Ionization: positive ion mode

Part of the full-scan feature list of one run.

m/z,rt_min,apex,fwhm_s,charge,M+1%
825.299,6.38,2.3e1,5,-,-
778.235,6.38,4.3e1,4,-,-
255.216,6.38,3.2e1,3,-,-
417.083,6.38,1.7e1,4,-,-
556.146,6.40,2.2e1,5,-,-
764.269,6.41,2.2e1,4,-,-
149.138,6.42,1.3e1,4,-,-
112.959,6.42,1.1e1,7,-,-
949.243,6.44,1.0e1,4,-,-
729.210,6.45,2.8e1,3,-,-
201.012,6.45,2.4e1,15,-,-
115.970,6.45,1.3e1,3,-,-
420.104,6.46,1.7e1,3,-,-
114.972,6.46,1.0e1,4,-,-
166.088,6.47,2.5e1,5,-,-
145.949,6.48,1.0e1,4,-,-
241.883,6.48,9.1e0,6,-,-
115.966,6.49,1.6e1,4,-,-
1461.676,6.49,2.3e1,4,-,-
597.293,6.49,1.2e1,4,-,-
139.991,6.50,1.3e1,4,-,-
331.083,6.52,8.1e0,3,-,-
130.969,6.53,4.1e1,34,-,-
100.510,6.53,1.4e1,4,-,-
111.523,6.54,9.0e0,4,-,-
139.994,6.55,1.3e1,4,-,-
112.019,6.57,3.1e1,4,-,-
158.006,6.57,1.1e1,8,-,-
112.016,6.58,2.2e1,7,-,-
112.965,6.58,1.3e1,2,-,-
699.195,6.58,1.2e1,5,-,-
145.935,6.59,9.1e0,4,-,-
549.307,6.60,5.3e1,7,1,31
567.321,6.60,3.3e1,5,-,-
185.990,6.60,1.3e1,4,-,-
531.307,6.60,1.5e1,4,-,-
315.240,6.61,3.7e1,3,-,-
1704.773,6.62,8.1e0,2,-,-
566.207,6.63,8.1e0,5,-,-
115.967,6.64,1.2e1,5,-,-
